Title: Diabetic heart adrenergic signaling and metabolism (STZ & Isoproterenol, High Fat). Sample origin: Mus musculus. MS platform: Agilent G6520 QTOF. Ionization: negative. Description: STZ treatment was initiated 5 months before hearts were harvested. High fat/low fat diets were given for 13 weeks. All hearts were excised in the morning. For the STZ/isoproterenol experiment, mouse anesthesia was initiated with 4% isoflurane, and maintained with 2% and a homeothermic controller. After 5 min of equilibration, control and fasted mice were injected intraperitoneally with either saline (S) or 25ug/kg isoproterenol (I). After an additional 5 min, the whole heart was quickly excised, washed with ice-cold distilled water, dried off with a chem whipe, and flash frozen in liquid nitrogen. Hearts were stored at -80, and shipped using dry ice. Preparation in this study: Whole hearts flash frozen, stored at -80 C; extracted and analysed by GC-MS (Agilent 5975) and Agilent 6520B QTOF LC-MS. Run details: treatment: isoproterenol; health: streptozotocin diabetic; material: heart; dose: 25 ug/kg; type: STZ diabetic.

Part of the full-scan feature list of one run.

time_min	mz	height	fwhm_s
24.99	311.895	1.1e3	121
25.02	233.033	9.4e2	10
25.04	318.875	8.0e2	18
25.05	366.875	1.0e3	38
25.15	380.890	8.5e2	82
25.19	364.876	1.9e3	115
25.22	314.897	1.3e3	10
25.24	280.225	1.1e3	24
25.30	194.916	1.6e3	11
25.37	350.845	8.0e2	23
25.38	828.965	1.0e3	49
25.43	337.886	1.6e3	242
25.43	196.897	1.4e3	12
25.45	174.947	2.2e3	306
25.45	116.954	1.8e3	141
25.52	534.791	9.9e2	83
25.57	866.131	1.2e3	11
25.58	866.139	1.3e3	15
25.58	332.848	9.7e2	38
25.60	138.933	1.1e3	55
25.60	432.559	8.4e2	12
25.65	230.906	9.6e2	66
25.75	330.903	9.0e2	26
25.78	395.854	9.8e2	77
25.78	276.921	9.3e2	52
25.87	257.914	2.2e3	290
25.90	318.871	1.2e3	35
25.92	335.889	1.8e3	61
25.93	214.905	2.1e3	126
25.95	352.845	9.5e2	68
25.97	314.893	1.3e3	61
25.97	983.961	1.0e3	7
25.98	260.909	1.2e3	106
26.01	233.033	8.0e2	8
26.06	194.915	1.7e3	11
26.06	440.856	1.4e3	169
26.10	173.949	2.1e3	280
26.11	338.883	1.3e3	75
26.11	330.846	8.0e2	8
26.15	176.037	8.0e2	14
26.16	527.950	9.8e2	17
26.18	398.848	1.1e3	123
26.18	938.971	8.0e2	87
26.20	505.971	3.8e3	29
26.21	312.894	2.5e3	249
26.21	314.892	1.1e3	25
26.26	259.910	1.8e3	142
26.26	766.080	1.1e3	37
26.26	233.034	8.1e2	14
26.26	456.811	8.1e2	14
26.28	744.062	2.3e3	11
26.28	371.525	1.3e3	12
26.30	330.899	9.4e2	6
26.30	380.891	8.5e2	34
26.31	744.057	2.4e3	11
26.31	527.949	9.4e2	11
26.33	155.939	1.4e3	252
26.35	273.869	9.1e2	14
26.38	447.987	2.6e3	10
26.38	194.903	2.5e3	34
26.38	332.848	1.0e3	11
26.38	372.958	8.9e2	47
26.41	330.848	8.5e2	9
26.48	191.011	1.5e3	34
26.53	432.247	1.4e3	32
26.53	515.265	8.6e2	27
26.55	288.898	4.2e3	131
26.55	274.870	1.3e3	23
26.56	233.914	4.3e3	131
26.56	287.900	1.5e3	122
26.56	268.889	9.0e2	27
26.58	665.313	8.1e2	7
26.60	434.274	8.0e2	7
26.60	757.365	8.0e2	10
26.61	607.355	1.5e3	15
26.61	661.345	1.0e3	32
26.61	618.318	8.6e2	17
26.61	593.311	8.5e2	13
26.61	684.330	8.1e2	8
26.63	258.978	3.4e3	9
26.63	587.290	1.9e3	9
26.63	607.359	1.5e3	22
26.63	416.254	1.3e3	42
26.63	473.269	1.2e3	41
26.63	366.874	1.1e3	78
26.63	463.258	1.0e3	7
26.63	134.887	1.0e3	17
26.63	656.322	9.4e2	8
26.63	682.334	8.7e2	6
26.63	683.335	8.0e2	11
26.64	459.288	1.1e3	21
26.64	501.256	9.8e2	15
26.64	657.316	8.9e2	6
26.64	209.924	8.6e2	20
26.64	179.027	8.5e2	10
26.64	727.351	8.3e2	7
26.64	755.376	8.2e2	6
26.66	487.269	1.6e3	12
26.66	617.328	1.5e3	26
26.66	663.336	9.0e2	20
